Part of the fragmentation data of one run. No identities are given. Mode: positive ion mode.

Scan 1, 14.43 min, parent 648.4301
**Major** 581.3616	582.3611	648.4336
**Moderate** 81.0663	121.0588	137.1240	165.0815	175.0963	175.1470	204.9592	233.1870	265.9795	321.2324	353.2148	449.2953	450.7387	478.2786	478.7770	584.3820	588.3534	604.4155	645.3652

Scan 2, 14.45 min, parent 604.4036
**Major** 537.3355	604.4050
**Moderate** 89.0480	93.0633	119.0558	121.0674	133.0814	147.0797	162.9932	177.1238	221.1387	224.1193	233.1830	259.2149	273.0103	277.2151	331.1819	405.2492	494.3206	500.7936	538.3358	599.3386

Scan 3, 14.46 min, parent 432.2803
**Major** 133.0849	158.9599	226.9512	415.2547
**Moderate** 87.0418	89.0545	90.9735	133.1075	162.9979	169.0505	178.1144	254.0045	265.1696	277.2135	282.1776	292.9896	294.9416	298.9666	371.2345	415.1828	416.2542	423.7415

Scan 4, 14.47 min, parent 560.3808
**Major** 560.3857
**Moderate** 80.0494	89.0557	133.0977	135.1162	175.0974	177.1140	183.9991	221.1358	226.9466	233.1862	276.1522	277.2190	298.1671	364.7377	412.2849	493.3220	499.2575	515.3535	522.7924	547.3424	555.8586

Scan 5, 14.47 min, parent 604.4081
**Major** 537.3379	604.4046
**Moderate** 133.0557	133.0873	147.0759	184.8886	205.1031	221.1373	226.9444	233.1890	270.2560	276.1594	277.2249	278.2185	321.2400	332.8923	352.8107	415.2483	447.2564	502.2191	574.8028	602.3563

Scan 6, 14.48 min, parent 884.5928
**Major** 884.5912
**Moderate** 89.0550	133.0833	233.1894	277.2278	713.4372	757.4669
**Minor** 135.0888	147.0808	149.0922	150.0670	165.0924	177.1201	191.1101	216.9322	259.2084	581.3885	714.4495	758.4725	867.5724	868.5586	882.6167

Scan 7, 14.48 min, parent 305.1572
**Major** 305.1582
**Minor** 80.9463	146.0494	168.9791	212.2341	215.0813	303.1428

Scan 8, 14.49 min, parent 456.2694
**Major** 456.2706
**Moderate** 89.0584	389.2195
**Minor** 121.0638	133.0806	134.0747	177.1134	188.1077	232.1271	252.8738	304.1948	327.1453	389.7208	400.7219	407.1823	444.1514	445.2609	451.2307	453.2402	453.2856	454.2208	454.3016

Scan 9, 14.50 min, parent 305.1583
**Major** 305.1588
**Minor** 91.0501	113.0624	231.0906	236.9990	303.1413

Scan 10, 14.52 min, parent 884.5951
**Major** 884.5928
**Moderate** 89.0560	121.0614	133.0837	233.1925	277.2194
**Minor** 90.9718	158.9617	165.0923	175.0957	199.0925	226.9514	311.2951	375.1993	639.3493	713.4462	757.4589	757.4950	801.5087	867.5407	867.5854	869.5870

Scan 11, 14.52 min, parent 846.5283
**Major** 846.5282
**Moderate** 713.4476
**Minor** 89.0547	166.0867	220.9573	226.9551	279.2172	284.9150	287.1487	298.9726	311.2978	419.2280	479.2498	595.3353	714.4362	758.4703	773.4326	822.7163	842.5626	842.6492	843.5746	844.6271

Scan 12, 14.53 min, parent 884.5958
**Major** 884.5925
**Moderate** 233.1910
**Minor** 89.0550	121.0576	133.0830	147.0781	149.0932	177.1111	211.1356	215.0890	216.9183	226.9524	234.1967	277.2181	278.2185	714.4508	757.4661	802.2653	817.4446	867.5705	868.5607	882.5628

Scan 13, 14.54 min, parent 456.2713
**Major** 456.2720
**Moderate** 133.0831	389.2189	389.7184
**Minor** 89.0548	113.1249	121.0654	166.0901	177.1139	188.1028	201.0723	210.1157	217.1128	226.1055	254.1421	277.2097	282.6860	315.1790	357.2155	448.7433	453.2079	454.2423

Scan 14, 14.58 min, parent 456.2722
**Major** 456.2733
**Moderate** 89.0555	133.0802	188.1032	389.2194	445.2807
**Minor** 167.1096	171.0244	209.1209	243.1076	249.9175	278.2152	303.1503	320.8693	326.2023	363.1797	404.2434	421.0530	428.7301	451.2253	453.2314	453.7838

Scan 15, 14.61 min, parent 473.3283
**Major** 89.0541	121.0651	133.0847	233.1889	277.2167	459.2820
**Moderate** 113.1312	122.0655	147.0788	188.1029	199.1248	200.9563	232.1273	273.7116	315.2264	321.2388	336.9229	345.7452	359.2093	464.8167	467.2807	473.3270

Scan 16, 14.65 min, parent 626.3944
**Major** 626.3991
**Moderate** 623.4510
**Minor** 133.0826	155.0642	166.0901	199.0975	224.9355	233.1949	239.1475	260.9001	301.7189	519.7771	552.7587	555.8199	605.4100	610.3726	615.3491	618.9130	619.1343	622.3722	622.4311	624.8425

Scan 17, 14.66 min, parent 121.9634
**Major** 121.9639
**Moderate** 122.0816
**Minor** 121.9394

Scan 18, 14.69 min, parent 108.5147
**Major** 87.0025	89.0069	98.0094	106.0127
**Moderate** 93.0407	97.0096	97.9459

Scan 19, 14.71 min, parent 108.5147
**Major** 86.9997	96.0063
**Moderate** 86.0011	97.0114	105.0100	106.0078
**Minor** 76.9969	89.9478	94.9975	95.0063

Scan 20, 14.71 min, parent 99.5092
**Major** 86.9996	97.0069
**Moderate** 88.0006	88.9991	98.0045
**Minor** 90.0068	92.9451	96.0046

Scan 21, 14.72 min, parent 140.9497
**Major** 140.9505
**Moderate** 89.9183	90.9437	107.9484	108.9524	111.9714	112.9622	113.9600	115.9638	117.9439	118.9598	131.9855	138.9397
**Minor** 106.9401	131.9496

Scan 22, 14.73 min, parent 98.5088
**Major** 87.0000	96.0055
**Moderate** 88.0008	97.0069
**Minor** 88.0186	90.0089	94.0206	95.9722

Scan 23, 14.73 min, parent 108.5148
**Major** 86.9999	96.0073
**Moderate** 90.9434	95.0081	99.9450
**Minor** 88.9474	100.9970	102.8744	105.0277

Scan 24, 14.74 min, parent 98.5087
**Major** 87.0003	96.0050
**Moderate** 97.0062
**Minor** 77.9967	82.9927	87.0494	88.0231	89.0049	90.9437	91.0675	95.0085	96.1223

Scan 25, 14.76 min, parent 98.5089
**Major** 87.0002	96.0059
**Moderate** 86.0040	88.0003	97.0065
**Minor** 90.9441

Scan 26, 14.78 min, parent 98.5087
**Major** 87.0003	96.0053
**Moderate** 90.9444	95.0081	97.0052
**Minor** 77.9964	87.0985	87.9967

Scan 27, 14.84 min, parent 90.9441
**Major** 88.0186
**Moderate** 79.0126	87.0000	87.9996	89.0200
**Minor** 90.9404

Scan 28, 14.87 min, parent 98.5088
**Major** 87.0000	96.0057
**Minor** 77.9940	90.9433	97.0068

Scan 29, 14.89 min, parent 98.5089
**Major** 87.0002	96.0059
**Minor** 77.9957	86.0025	90.9432	95.0086	97.0055

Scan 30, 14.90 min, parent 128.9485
**Major** 128.9509
**Moderate** 90.9475	105.9313	120.9618	123.9435

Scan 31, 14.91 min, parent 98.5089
**Major** 87.0004	96.0058
**Minor** 90.9441	97.0077

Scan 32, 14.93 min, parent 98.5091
**Major** 87.0007	96.0061
**Minor** 77.9944	86.0033	90.9443	97.0067

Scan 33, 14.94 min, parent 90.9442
**Major** 87.0005
**Moderate** 76.0169	88.0008
**Minor** 90.9437

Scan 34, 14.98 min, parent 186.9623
**Major** 136.9527	163.9381	181.9509
**Moderate** 93.9513	100.9389	107.9539	116.9555	116.9688	117.9823	118.9699	125.9648	128.9503	134.9624	137.9424	141.9565	143.9464	144.9918	145.9294	159.9666	163.9697	164.9092	179.9798

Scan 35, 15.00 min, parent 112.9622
**Major** 77.9951	86.9991	88.0020	90.9444	96.0055	97.0060	98.0049	106.0110
**Moderate** 79.9986	88.9565	88.9976	91.9441	95.0037	95.9487	99.0048	99.9435	101.9463	102.9410	107.0054	107.9458

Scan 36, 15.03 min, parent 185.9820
**Major** 113.9594	118.9368	159.9655	163.9407	181.9467
**Moderate** 102.9478	105.9344	117.9645	132.9682	133.9531	135.9496	136.9537	139.9663	141.9562	148.9500	149.9648	153.9548	160.9651	160.9980	166.9632	180.9629	182.9536

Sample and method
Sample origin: Citrus sinensis
Acquired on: maXis 4G
Extract: ethanol (100%)
Material: leaf
Study: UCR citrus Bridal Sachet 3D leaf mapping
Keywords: citrus, orange, HLB, greening, leaf
